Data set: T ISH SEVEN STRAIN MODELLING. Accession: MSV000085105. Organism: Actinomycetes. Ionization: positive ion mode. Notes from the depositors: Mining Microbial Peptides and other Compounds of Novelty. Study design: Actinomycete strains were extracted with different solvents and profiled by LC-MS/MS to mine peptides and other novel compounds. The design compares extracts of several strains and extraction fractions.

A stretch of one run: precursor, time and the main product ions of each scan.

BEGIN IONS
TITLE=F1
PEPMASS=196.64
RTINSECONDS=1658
196.63 100
55.33 48
73.58 35
196.71 33
196.55 28
87.39 23
196.58 21
82.99 17
196.68 12
183.56 12
196.60 10
87.38 9
189.45 9
78.56 8
87.37 8
182.98 8
89.93 8
196.67 7
61.16 7
159.02 7
64.88 7
64.07 6
END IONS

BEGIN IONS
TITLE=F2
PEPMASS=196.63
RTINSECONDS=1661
196.63 100
73.57 50
55.33 49
196.71 32
196.55 29
87.39 24
82.99 20
151.74 9
89.71 8
109.99 8
158.88 8
185.20 7
76.94 7
END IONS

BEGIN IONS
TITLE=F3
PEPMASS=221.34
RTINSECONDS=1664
221.34 100
202.01 57
196.63 30
73.58 13
196.55 11
196.71 10
82.99 5
87.39 5
183.57 3
140.04 3
143.50 3
55.92 3
54.04 2
194.82 2
61.90 2
END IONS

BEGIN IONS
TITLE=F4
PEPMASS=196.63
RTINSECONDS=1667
196.63 100
73.58 51
55.33 48
196.55 32
196.71 28
196.58 26
196.68 19
87.39 18
83.00 18
196.73 13
196.66 12
183.49 11
120.36 9
89.78 9
196.50 9
140.51 8
73.57 8
183.13 7
146.87 7
73.99 6
END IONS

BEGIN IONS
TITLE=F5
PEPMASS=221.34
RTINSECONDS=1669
221.35 100
202.01 56
196.63 32
73.58 16
202.09 16
201.93 13
196.55 11
196.71 10
196.68 7
196.58 7
82.99 7
87.39 7
87.42 4
196.73 4
196.53 4
183.57 3
208.28 3
190.04 3
80.09 3
210.45 3
149.97 2
204.29 2
59.11 2
158.93 2
93.88 2
END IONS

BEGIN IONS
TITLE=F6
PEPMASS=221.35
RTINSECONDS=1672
221.35 100
202.01 57
196.63 33
73.57 16
196.55 10
196.71 9
87.39 6
83.00 5
183.35 4
123.02 2
58.96 2
68.07 2
79.07 2
64.08 2
111.15 2
END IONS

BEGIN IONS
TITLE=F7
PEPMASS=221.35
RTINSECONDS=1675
221.36 100
202.01 58
196.63 32
202.09 15
201.93 13
73.58 13
196.71 10
196.55 10
73.58 8
196.58 7
87.39 7
83.00 6
196.68 5
87.41 4
87.37 4
183.56 3
140.56 3
58.25 3
84.53 3
68.60 3
92.01 2
93.01 2
131.86 2
182.01 2
183.13 2
82.95 2
62.01 2
END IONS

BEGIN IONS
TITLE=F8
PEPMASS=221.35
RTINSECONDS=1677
221.35 100
202.01 58
196.63 31
201.93 17
202.09 16
73.58 16
196.55 11
196.71 11
196.58 7
87.39 6
83.00 6
196.68 4
221.30 4
87.37 4
183.54 4
196.50 3
177.65 3
183.11 3
87.42 3
87.38 3
89.92 3
209.56 3
179.20 2
57.08 2
END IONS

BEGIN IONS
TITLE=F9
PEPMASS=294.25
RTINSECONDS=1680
221.36 100
202.01 58
294.25 44
196.63 34
201.93 17
73.56 16
196.71 10
196.55 10
87.39 7
83.00 7
73.56 5
270.75 3
END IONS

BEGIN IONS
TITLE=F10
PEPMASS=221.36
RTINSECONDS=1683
221.36 100
202.01 55
196.63 31
73.58 10
196.55 9
196.71 9
87.39 6
83.00 6
183.53 3
83.46 3
137.99 3
204.19 2
END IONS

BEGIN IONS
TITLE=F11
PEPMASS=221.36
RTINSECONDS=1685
221.37 100
202.01 57
196.63 33
73.58 12
196.55 10
196.71 10
87.39 8
83.00 5
196.50 4
183.45 3
190.28 3
132.89 2
57.99 2
END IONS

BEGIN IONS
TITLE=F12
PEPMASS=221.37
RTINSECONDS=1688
221.36 100
202.01 56
196.63 32
73.58 16
202.09 15
201.92 15
196.55 10
196.71 9
196.59 8
83.00 7
196.61 6
87.39 5
196.68 5
87.37 4
196.54 3
183.51 3
196.80 3
73.57 3
61.96 3
74.31 3
140.47 3
94.83 3
108.86 2
178.79 2
101.97 2
END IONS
